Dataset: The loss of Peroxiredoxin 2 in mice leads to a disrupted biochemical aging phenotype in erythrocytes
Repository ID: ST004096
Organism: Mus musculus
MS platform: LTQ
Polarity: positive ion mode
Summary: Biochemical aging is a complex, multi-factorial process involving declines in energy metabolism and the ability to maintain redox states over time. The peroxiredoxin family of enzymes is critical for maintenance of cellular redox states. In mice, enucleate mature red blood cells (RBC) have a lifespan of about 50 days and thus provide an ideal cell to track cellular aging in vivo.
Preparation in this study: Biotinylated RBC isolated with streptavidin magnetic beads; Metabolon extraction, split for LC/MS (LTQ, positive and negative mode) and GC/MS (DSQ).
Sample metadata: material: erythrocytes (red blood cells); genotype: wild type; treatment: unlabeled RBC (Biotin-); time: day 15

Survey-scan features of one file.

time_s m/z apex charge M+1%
352 889.6 1.1e4 - -
352 596.2 1.1e4 - -
352 701.4 1.0e4 - -
352 173.0 7.5e4 - -
352 860.6 5.4e4 1 65
352 579.5 5.0e4 - -
352 377.3 3.4e4 - -
352 680.4 3.0e4 - -
352 186.2 2.7e4 - -
352 183.2 2.3e4 - -
352 515.6 2.3e4 - -
352 301.2 2.3e4 - -
352 211.1 2.3e4 - -
352 157.2 2.2e4 - -
352 336.0 2.2e4 - -
352 280.2 2.2e4 - -
352 764.7 2.0e4 - -
352 479.0 2.0e4 - -
352 227.1 2.0e4 - -
352 232.2 1.9e4 - -
352 178.2 1.9e4 - -
352 381.3 1.8e4 - -
352 220.1 1.8e4 - -
352 309.3 1.8e4 - -
352 587.4 1.7e4 - -
352 511.3 1.7e4 - -
352 218.2 1.7e4 - -
352 306.4 1.7e4 - -
352 302.2 1.6e4 - -
352 468.2 1.5e4 - -
352 914.8 1.4e4 - -
352 139.1 1.4e4 - -
352 546.5 1.2e4 - -
352 214.2 1.1e4 - -
353 675.3 6.0e4 1 40
353 207.1 3.3e4 - -
353 625.7 3.1e4 - -
353 510.5 3.1e4 - -
353 601.4 2.9e4 - -
353 223.1 2.7e4 - -
353 179.1 2.6e4 - -
353 509.8 2.5e4 - -
353 316.2 2.1e4 - -
353 679.3 1.7e4 - -
353 242.2 1.6e4 - -
353 134.2 1.6e4 - -
353 228.2 1.6e4 - -
353 369.3 1.5e4 - -
353 698.5 1.5e4 - -
353 914.0 1.4e4 - -
353 646.4 1.3e4 - -
353 562.6 1.2e4 - -
353 252.2 1.1e4 - -
353 777.7 1.0e4 - -
353 412.8 5.1e4 - -
353 427.3 4.9e4 - -
353 662.7 4.3e4 - -
353 557.5 4.0e4 - -
353 224.1 2.6e4 - -
353 535.5 2.4e4 - -
353 471.5 2.3e4 1 31
353 327.4 2.1e4 - -
353 310.3 1.8e4 - -
353 241.2 1.5e4 - -
353 849.5 1.4e4 - -
353 525.3 1.2e4 - -
353 658.4 1.2e4 - -
353 296.1 1.2e4 - -
353 466.2 3.2e4 - -
353 148.3 3.0e4 - -
353 841.9 2.5e4 1 50
353 170.2 2.5e4 - -
353 719.1 1.9e4 - -
353 614.4 1.2e4 - -
353 916.7 1.0e4 - -
354 825.8 8.5e4 - -
354 449.3 8.0e4 - -
354 405.3 5.9e4 - -
354 807.0 5.9e4 - -
354 422.2 5.1e4 - -
354 503.4 5.0e4 1 44
354 436.1 4.2e4 - -
354 823.1 3.0e4 - -
354 824.1 2.8e4 - -
354 513.4 2.5e4 - -
354 464.2 2.0e4 1 35
354 618.6 1.7e4 - -
354 929.7 1.7e4 - -
354 226.3 1.6e4 - -
354 492.9 1.6e4 - -
354 644.6 1.2e4 - -
354 800.4 6.7e4 - -
354 801.5 6.5e4 - -
354 491.6 3.6e4 - -
354 404.5 2.8e4 - -
354 542.3 1.7e4 - -
354 469.4 1.3e4 - -
355 928.9 1.7e4 - -
355 478.3 1.3e4 - -
355 314.6 1.1e4 - -
